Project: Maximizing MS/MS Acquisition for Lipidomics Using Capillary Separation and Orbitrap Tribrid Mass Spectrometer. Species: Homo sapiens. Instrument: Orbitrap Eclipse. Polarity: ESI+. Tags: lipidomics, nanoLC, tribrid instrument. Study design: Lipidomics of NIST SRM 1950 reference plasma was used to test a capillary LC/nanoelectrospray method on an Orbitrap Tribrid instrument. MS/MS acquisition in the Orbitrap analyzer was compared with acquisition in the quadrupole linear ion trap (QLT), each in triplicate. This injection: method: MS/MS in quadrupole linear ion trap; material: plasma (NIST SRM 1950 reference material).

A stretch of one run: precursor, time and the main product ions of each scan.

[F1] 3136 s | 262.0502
54.930, 7
56.936, 9
68.978, 10
95.084, 10
99.048, 64
111.086, 6
114.047, 4
129.041, 6
132.092, 10
132.922, 15
150.074, 10
155.042, 5
158.876, 28
159.843, 17
171.787, 6
173.036, 5
177.194, 12
177.837, 100
189.985, 5
191.216, 4
206.072, 4
209.148, 5
217.843, 16
219.129, 6
219.750, 6
220.174, 6
227.238, 6
244.104, 9

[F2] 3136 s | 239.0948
73.044, 31
74.080, 18
81.038, 10
87.974, 17
89.028, 14
91.050, 55
92.030, 18
95.122, 12
103.020, 54
105.060, 13
111.033, 8
112.040, 8
113.907, 8
123.967, 11
129.885, 7
135.111, 8
140.014, 10
141.993, 12
148.903, 12
157.957, 25
161.957, 10
165.037, 11
167.122, 8
180.122, 15
182.227, 8
204.123, 9
211.938, 16
222.061, 100

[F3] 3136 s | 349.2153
56.898, 11
60.056, 4
80.994, 3
88.099, 29
97.130, 2
99.030, 9
102.103, 100
120.871, 3
143.071, 2
147.125, 40
148.944, 14
157.067, 2
212.975, 5
228.945, 9
289.709, 3
291.035, 2
321.107, 2

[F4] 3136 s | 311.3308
56.954, 4
58.968, 3
69.035, 4
73.025, 22
83.055, 3
90.952, 15
95.127, 4
221.123, 71
224.982, 37
227.083, 7
238.054, 2
239.045, 100

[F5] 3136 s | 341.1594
54.931, 30
69.028, 5
71.014, 21
73.051, 93
73.983, 26
83.012, 8
85.010, 18
88.014, 7
91.074, 51
92.067, 35
95.048, 16
99.046, 100
100.015, 60
111.093, 10
126.125, 7
141.889, 12
150.082, 7
197.966, 5
226.046, 8
240.027, 8
262.220, 5
286.264, 9
295.950, 5
296.331, 5
314.281, 6
325.161, 9
325.864, 24
326.195, 10

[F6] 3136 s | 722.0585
88.024, 100
274.174, 7
359.094, 7
401.040, 12
406.358, 7
414.486, 11
429.404, 8
464.970, 11
470.934, 9
474.060, 12
482.570, 10
497.713, 8
498.925, 7
506.589, 8
516.320, 10
529.692, 7
540.675, 8
555.048, 8
555.906, 14
561.023, 9
565.847, 7
568.899, 25
575.805, 9
610.987, 11
615.121, 7
666.382, 10
667.523, 7
675.452, 7

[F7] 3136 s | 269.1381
42.990, 7
54.919, 37
56.005, 13
57.074, 24
70.987, 10
72.085, 7
81.017, 6
83.014, 9
84.107, 5
85.121, 4
88.118, 13
94.999, 6
98.978, 100
100.125, 57
106.988, 7
114.065, 4
143.134, 5
154.032, 9
155.086, 5
158.111, 25
162.945, 4
168.214, 7
174.122, 6
193.059, 4
197.026, 9
199.930, 6
242.116, 10
252.007, 7

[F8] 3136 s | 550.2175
148.967, 4
166.985, 2
221.108, 7
221.902, 4
223.063, 4
225.016, 2
225.977, 3
227.057, 3
238.970, 8
240.112, 8
240.978, 5
242.140, 4
294.980, 2
296.114, 3
297.012, 2
298.044, 3
300.048, 2
301.073, 3
356.808, 30
370.198, 4
372.322, 3
383.866, 4
384.738, 100
425.747, 4
426.261, 2
426.785, 57
468.867, 39
510.901, 13

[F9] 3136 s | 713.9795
354.745, 61
380.867, 11
382.465, 24
382.850, 54
398.104, 23
398.679, 27
423.897, 24
424.828, 100
439.747, 20
440.713, 14
466.837, 62
481.841, 55
491.880, 17
508.917, 80
509.246, 29
509.932, 15
512.712, 60
513.167, 16
513.859, 13
534.763, 13
535.751, 14
540.970, 42
562.028, 28
562.894, 23
576.907, 77
590.005, 17
603.995, 45
644.235, 12

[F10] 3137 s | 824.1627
87.982, 15
130.072, 6
284.008, 13
356.923, 9
411.084, 6
426.798, 21
457.004, 6
469.059, 8
480.345, 10
507.989, 8
510.962, 19
525.892, 33
526.488, 6
539.947, 8
540.374, 10
552.311, 6
552.684, 22
553.099, 100
557.945, 11
584.890, 19
585.300, 13
592.072, 7
615.283, 5
655.214, 6
667.254, 14
685.057, 5
749.560, 5
756.380, 12

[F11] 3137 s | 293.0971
56.976, 8
58.902, 14
68.926, 3
71.012, 7
81.062, 5
93.112, 2
95.065, 5
97.107, 3
101.072, 100
107.095, 4
111.108, 2
114.989, 3
122.999, 56
135.098, 6
136.982, 5
148.941, 11
158.940, 2
162.972, 6
173.167, 3
196.982, 6
208.997, 2
219.242, 2
223.210, 3
228.985, 3
233.168, 5
251.065, 4
264.855, 3
275.267, 8

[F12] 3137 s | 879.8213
85.091, 10
95.063, 13
97.050, 20
109.123, 8
124.914, 12
184.156, 63
184.776, 14
194.965, 9
274.006, 11
328.078, 8
339.325, 8
501.747, 17
511.027, 8
577.594, 12
578.518, 100
579.456, 37
580.175, 33
580.622, 25
581.020, 17
592.904, 11
593.423, 8
605.672, 23
606.220, 11
606.539, 99
623.671, 13
690.712, 11
813.651, 8
844.708, 10

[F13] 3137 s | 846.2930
73.076, 12
110.975, 8
149.064, 16
150.849, 7
164.195, 9
184.183, 45
221.115, 42
225.053, 65
238.997, 100
239.298, 29
281.081, 14
286.246, 16
294.991, 48
299.002, 53
345.138, 15
369.148, 20
400.804, 11
424.024, 15
463.786, 12
468.853, 8
518.268, 10
536.816, 7
545.901, 12
569.668, 10
573.304, 10
573.724, 18
575.440, 26
587.034, 9

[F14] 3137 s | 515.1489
102.083, 72
121.033, 72
136.173, 19
154.186, 18
182.856, 22
197.037, 25
225.026, 18
301.087, 26
317.155, 23
356.973, 51
358.887, 20
360.693, 18
361.071, 17
384.659, 100
385.085, 63
398.135, 44
398.747, 34
399.818, 35
402.182, 17
406.484, 20
421.344, 34
426.699, 37
427.097, 24
430.671, 28
431.050, 38
440.764, 22
468.999, 18
497.374, 44

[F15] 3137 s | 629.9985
121.063, 12
202.006, 6
225.102, 5
230.807, 5
244.082, 6
312.251, 7
351.739, 5
352.192, 7
355.757, 100
369.914, 10
371.021, 14
374.136, 6
394.164, 6
397.736, 34
411.928, 6
412.726, 6
439.742, 21
440.049, 7
452.021, 5
453.833, 11
454.797, 8
482.127, 6
496.672, 10
497.049, 9
497.762, 8
525.612, 6
548.089, 11
566.149, 7

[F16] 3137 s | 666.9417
81.050, 3
83.058, 4
109.066, 6
121.081, 5
123.110, 3
133.172, 3
135.150, 8
147.103, 12
149.018, 8
161.111, 13
175.223, 4
203.095, 5
233.206, 5
243.205, 11
257.238, 5
259.246, 7
285.057, 3
287.136, 3
369.375, 100
369.981, 3
416.761, 7
458.813, 8
472.716, 3
473.456, 6
515.791, 10
529.806, 3
542.875, 8
624.881, 6

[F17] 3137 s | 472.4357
74.042, 13
81.112, 14
88.092, 69
89.097, 13
99.941, 8
102.129, 100
110.952, 8
166.955, 11
202.869, 12
213.249, 11
230.969, 38
234.224, 10
256.098, 8
315.115, 19
324.825, 13
341.114, 10
356.403, 9
356.824, 43
357.169, 12
358.352, 10
374.750, 22
376.250, 9
382.247, 8
402.993, 24
411.172, 13
416.208, 11
443.872, 11
454.147, 9

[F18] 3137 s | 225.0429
54.947, 100
56.951, 2
69.016, 2
73.057, 17
82.992, 48
100.114, 2

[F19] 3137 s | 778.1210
88.044, 33
102.137, 100
402.338, 17
427.796, 15
428.902, 83
443.731, 23
444.539, 13
469.765, 25
470.820, 59
485.485, 16
485.813, 21
486.962, 17
511.823, 15
512.718, 66
513.065, 60
516.611, 21
516.932, 30
517.913, 19
525.929, 14
529.012, 19
543.800, 15
544.825, 64
580.870, 45
593.872, 27
608.043, 51
613.010, 15
718.025, 73
718.447, 16

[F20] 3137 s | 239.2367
55.017, 7
56.963, 27
67.003, 7
68.953, 13
72.954, 36
79.013, 6
81.085, 10
89.048, 45
91.076, 81
97.082, 11
104.996, 31
109.077, 9
119.078, 5
121.102, 7
123.047, 15
133.020, 15
137.014, 15
146.122, 10
153.023, 5
154.957, 6
160.923, 5
163.015, 17
165.092, 5
166.967, 6
182.982, 6
193.017, 6
210.993, 7
221.074, 100

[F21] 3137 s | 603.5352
66.995, 61
69.009, 35
71.032, 47
79.073, 16
81.020, 89
83.055, 65
93.111, 18
94.953, 100
97.084, 54
109.145, 74
111.058, 30
121.093, 20
123.164, 33
135.071, 60
139.023, 20
149.045, 30
193.047, 15
247.176, 24
265.119, 55
265.715, 13
357.886, 14
372.350, 14
385.831, 28
413.473, 17
413.932, 65
498.003, 14
539.597, 24
540.090, 23

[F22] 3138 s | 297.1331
54.901, 19
56.988, 13
69.020, 10
70.977, 7
72.948, 20
74.062, 4
75.027, 6
81.008, 11
83.037, 6
87.020, 4
90.973, 17
93.024, 9
95.095, 3
97.078, 6
99.049, 3
111.062, 5
121.003, 3
133.108, 4
149.191, 4
225.094, 35
225.829, 7
226.188, 12
227.046, 100
229.008, 11
230.858, 4
237.103, 4
281.144, 9
283.080, 10

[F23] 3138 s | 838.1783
102.047, 100
184.123, 24
223.001, 5
343.122, 5
356.140, 6
384.929, 14
426.791, 7
468.996, 18
483.754, 7
498.725, 12
510.777, 8
520.160, 3
537.368, 6
553.113, 34
557.941, 4
567.911, 5
584.043, 4
584.863, 5
585.215, 8
609.619, 8
616.156, 8
640.278, 5
647.877, 4
648.353, 5
655.439, 8
660.143, 4
742.060, 4
778.309, 4

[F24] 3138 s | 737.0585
74.001, 8
102.131, 100
103.141, 17
356.716, 33
385.010, 10
396.794, 9
399.706, 34
400.686, 9
424.674, 6
426.964, 23
441.690, 8
442.842, 7
455.255, 7
468.847, 31
483.921, 14
484.772, 11
496.833, 6
510.953, 39
525.973, 27
539.882, 6
551.829, 7
552.901, 95
584.990, 34
585.443, 10
617.213, 11
619.792, 7
658.995, 9
673.835, 7

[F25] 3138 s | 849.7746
80.970, 8
85.115, 10
95.096, 20
109.065, 8
112.030, 13
121.967, 8
139.055, 9
183.820, 9
184.196, 13
264.965, 9
344.367, 8
370.238, 10
549.434, 33
550.467, 54
550.957, 23
551.442, 12
552.203, 9
552.589, 14
575.489, 37
576.494, 100
577.073, 14
577.493, 21
577.863, 11
578.740, 29
604.524, 15
784.028, 9
790.421, 10
831.849, 11

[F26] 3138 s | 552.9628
238.930, 3
240.082, 4
241.143, 3
356.677, 25
358.969, 3
383.771, 5
384.700, 100
398.731, 3
426.872, 69
468.914, 37
510.999, 18

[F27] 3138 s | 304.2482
57.018, 4
68.958, 38
70.979, 3
73.043, 5
81.062, 5
82.997, 4
88.057, 7
99.027, 15
109.146, 2
111.112, 100
113.015, 19
161.072, 2
173.978, 3
174.813, 3
199.034, 6
205.106, 2
215.130, 8
219.031, 2
243.944, 2
269.177, 2
286.192, 4
287.252, 5

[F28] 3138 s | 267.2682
54.947, 24
57.025, 100
69.027, 28
71.059, 21
81.114, 24
95.120, 44
99.034, 36
101.070, 12
103.100, 12
105.058, 12
109.132, 23
111.142, 20
119.124, 13
121.099, 31
123.014, 33
137.109, 17
147.106, 15
149.077, 15
151.066, 24
161.114, 18
165.139, 16
169.046, 23
179.095, 13
192.966, 12
221.119, 14
225.008, 25
231.027, 12
249.044, 29

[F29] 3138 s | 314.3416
54.911, 63
57.025, 6
71.047, 2
73.032, 2
79.031, 3
81.094, 32
91.043, 100
92.019, 56
97.088, 3
99.121, 8
107.026, 2
149.021, 43
149.937, 28
153.016, 4
225.137, 75
225.751, 5

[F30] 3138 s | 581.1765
197.008, 100
197.873, 18
198.237, 11
237.251, 15
240.272, 10
353.836, 21
382.017, 32
394.009, 8
410.142, 9
410.952, 55
411.991, 50
412.451, 18
423.464, 17
423.960, 82
438.761, 18
465.657, 33
466.046, 38
479.894, 12
483.791, 15
497.522, 14
498.101, 18
507.916, 68
521.925, 9
548.113, 12
549.874, 22
555.433, 10
566.844, 31
568.102, 17

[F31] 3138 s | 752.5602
80.091, 2
81.061, 2
88.048, 12
90.053, 3
92.900, 4
94.958, 4
120.934, 4
124.950, 3
171.054, 2
183.999, 100
360.996, 4
361.362, 13
392.314, 11
392.825, 2
588.644, 2
595.107, 2
611.619, 5
632.851, 3
661.822, 3
693.543, 3

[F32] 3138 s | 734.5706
85.996, 4
88.005, 8
123.037, 8
184.083, 100
185.103, 16
185.949, 5
224.087, 4
340.122, 3
457.745, 4
495.966, 4
523.934, 3
556.943, 4
570.317, 3
601.255, 3
607.960, 3
611.370, 3
611.770, 3
615.456, 3
632.311, 4
648.414, 3
658.091, 3
660.033, 4
661.354, 8
676.402, 4
676.884, 4
700.735, 5
717.513, 3
718.495, 3

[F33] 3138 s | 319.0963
56.951, 12
68.995, 6
88.929, 17
99.031, 100
109.097, 10
113.030, 24
113.962, 6
121.005, 62
122.997, 5
133.064, 6
136.866, 10
148.989, 21
150.886, 14
157.076, 8
159.153, 10
189.152, 6
197.142, 8
214.911, 9
216.974, 7
225.024, 43
235.285, 9
256.288, 5
259.257, 6
291.175, 17
301.118, 8
302.097, 6
304.101, 5
308.879, 7

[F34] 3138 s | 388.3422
56.969, 7
71.066, 21
73.094, 12
88.059, 9
89.101, 5
91.050, 9
100.975, 18
102.141, 5
111.067, 74
129.049, 100
132.998, 3
147.036, 56
148.987, 3
167.904, 4
222.034, 3
222.829, 4
224.980, 5
225.995, 9
227.176, 8
228.029, 11
240.987, 7
241.984, 6
284.928, 6
298.976, 4
300.021, 3
302.152, 4
355.089, 17
360.731, 3

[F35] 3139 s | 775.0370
102.008, 11
183.977, 12
225.047, 18
300.938, 11
314.277, 59
315.210, 100
355.793, 17
383.744, 27
424.666, 13
425.679, 46
440.899, 9
466.917, 18
467.465, 15
467.914, 44
481.680, 17
482.802, 27
483.755, 8
509.882, 84
513.827, 53
514.813, 11
525.949, 13
542.071, 36
551.995, 8
562.994, 9
578.050, 37
590.924, 14
604.936, 29
714.926, 47

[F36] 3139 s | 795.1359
102.125, 100
184.069, 4
398.812, 5
425.787, 2
467.791, 4
509.775, 7
524.936, 6
551.002, 3
551.959, 14
552.296, 2
583.766, 3
584.129, 11

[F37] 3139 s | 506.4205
88.106, 100
95.958, 2
113.002, 2
120.991, 4
135.069, 2
143.110, 3
190.850, 6
284.328, 2
378.737, 5
452.829, 2
464.323, 3

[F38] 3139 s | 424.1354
56.925, 5
80.985, 5
85.095, 8
87.008, 4
88.901, 6
99.010, 100
102.114, 19
103.112, 11
104.905, 4
133.061, 15
142.048, 8
239.136, 11
263.222, 5
279.144, 6
305.067, 7
348.209, 7
351.901, 6
354.031, 11
354.769, 5
358.264, 4
363.881, 9
368.116, 8
380.230, 5
381.683, 10
382.956, 4
396.047, 11
400.370, 5
406.458, 8

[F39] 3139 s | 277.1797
56.916, 100
58.074, 19
70.882, 15
108.030, 30
118.929, 23
154.968, 19
157.960, 27
159.076, 21
159.912, 15
160.998, 29
162.150, 20
165.017, 16
174.068, 35
176.127, 34
192.070, 13
203.147, 21
204.075, 39
205.026, 16
217.198, 16
218.076, 69
218.961, 16
221.077, 29
222.003, 92
231.923, 21
232.291, 36
233.057, 24
235.259, 19
236.111, 67

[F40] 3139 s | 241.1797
56.973, 39
68.992, 34
70.901, 25
73.050, 14
80.976, 13
85.015, 24
90.984, 11
93.045, 25
94.973, 17
97.016, 17
102.111, 100
102.881, 10
104.958, 17
106.943, 14
109.034, 11
125.139, 9
127.060, 8
138.984, 13
150.996, 11
153.027, 11
156.839, 10
159.105, 8
164.995, 9
167.183, 12
181.139, 10
185.030, 10
213.173, 19
223.035, 35

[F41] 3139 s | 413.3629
57.056, 17
85.051, 15
97.085, 4
101.008, 9
102.051, 100
110.998, 17
118.152, 3
123.020, 3
125.028, 4
128.943, 13
141.928, 4
149.089, 6
177.102, 6
208.966, 4
227.079, 3
257.195, 4
319.052, 4
325.029, 5
353.022, 8
356.158, 6
357.746, 43
358.178, 5
384.759, 4
385.439, 10
385.916, 12
395.105, 5
395.436, 11
396.313, 5

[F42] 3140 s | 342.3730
54.980, 29
56.982, 77
66.943, 6
68.927, 13
71.015, 17
72.079, 9
72.971, 33
74.034, 13
82.896, 17
85.110, 24
87.940, 9
91.068, 17
92.039, 6
94.972, 7
97.125, 12
99.071, 100
100.033, 49
107.101, 12
110.012, 8
111.120, 14
125.997, 8
131.015, 6
142.002, 9
198.124, 5
221.900, 6
279.067, 8
286.706, 5
324.243, 20

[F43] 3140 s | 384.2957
56.893, 22
58.908, 100
68.950, 11
70.998, 17
81.034, 23
85.057, 10
87.983, 31
96.990, 12
102.129, 40
109.122, 15
110.033, 14
111.043, 15
117.126, 31
161.199, 9
164.944, 9
198.062, 12
274.884, 11
285.235, 14
291.267, 9
324.197, 10
327.915, 21
328.254, 22
331.336, 9
338.305, 58
356.431, 48
356.810, 62
357.189, 14
366.957, 12

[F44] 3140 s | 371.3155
56.963, 12
71.056, 14
73.056, 61
75.038, 11
88.052, 11
91.053, 71
92.110, 7
102.051, 11
111.032, 20
129.094, 17
129.933, 8
147.047, 7
148.955, 17
151.083, 8
169.014, 9
187.074, 10
284.855, 25
285.270, 15
285.959, 10
286.959, 100
299.058, 9
300.892, 8
303.143, 7
355.005, 12
355.385, 18
356.959, 35
357.266, 18
360.100, 8

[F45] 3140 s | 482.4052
56.902, 50
73.974, 19
88.068, 25
89.043, 95
96.028, 21
97.114, 37
100.079, 18
100.981, 33
102.094, 53
142.107, 100
168.950, 22
171.069, 17
176.829, 24
187.163, 23
197.223, 14
242.257, 14
282.904, 47
283.223, 67
300.923, 14
335.026, 16
354.834, 17
370.672, 25
375.051, 16
410.861, 15
421.212, 14
464.224, 34
465.091, 38
465.491, 22

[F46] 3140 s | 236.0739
44.942, 6
56.960, 73
57.984, 26
58.931, 10
76.921, 11
95.010, 38
102.022, 34
104.116, 4
105.037, 5
107.042, 4
112.030, 3
113.118, 5
121.020, 4
123.003, 4
128.970, 3
133.171, 4
140.993, 50
157.013, 3
158.947, 9
161.995, 5
171.137, 4
176.014, 5
179.011, 13
180.153, 58
208.043, 4
218.174, 8
218.973, 100
220.239, 7

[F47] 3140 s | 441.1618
56.929, 4
58.941, 4
85.011, 2
88.037, 3
95.043, 2
99.130, 100
102.116, 11
114.990, 4
123.006, 3
133.103, 2
159.095, 3
181.019, 3
203.074, 3
215.044, 3
227.002, 3
285.133, 2
352.090, 41
353.099, 2
356.941, 15
370.901, 11
381.071, 2
384.772, 3
385.256, 3
398.270, 3
423.292, 4

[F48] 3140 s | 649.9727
177.014, 14
209.071, 16
264.284, 25
284.186, 17
381.824, 50
396.695, 23
398.741, 19
399.732, 42
426.083, 23
427.121, 18
442.078, 36
465.817, 56
471.129, 17
480.841, 44
481.897, 21
484.159, 20
498.925, 17
507.810, 56
511.357, 17
512.046, 15
522.923, 28
524.856, 15
526.099, 26
549.978, 100
550.423, 28
581.964, 36
631.822, 25
649.966, 25

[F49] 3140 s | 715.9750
356.823, 30
382.745, 11
384.088, 9
384.713, 93
399.020, 15
399.837, 21
400.890, 23
426.888, 72
440.704, 8
441.857, 43
442.755, 14
468.780, 100
472.930, 10
483.916, 26
494.831, 9
495.870, 8
510.909, 86
514.954, 32
515.899, 15
521.926, 39
542.632, 12
543.028, 36
563.795, 10
564.114, 14
564.830, 23
578.988, 45
591.802, 13
606.063, 44

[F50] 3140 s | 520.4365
88.114, 22
102.047, 100
104.127, 20
133.006, 3
159.044, 2
160.888, 3
184.108, 27
264.291, 9
282.198, 2
299.119, 3
300.002, 4
383.323, 4
502.061, 2

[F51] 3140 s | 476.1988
88.085, 100
142.028, 74
148.960, 33
149.999, 28
151.014, 37
166.880, 35
221.086, 16
223.129, 45
224.059, 24
225.001, 32
226.090, 32
227.153, 20
228.027, 36
239.218, 22
240.138, 44
241.092, 31
283.277, 15
284.004, 18
296.303, 35
298.225, 21
299.908, 32
302.058, 43
357.873, 23
370.014, 48
371.065, 20
372.056, 90
375.276, 16
461.458, 15
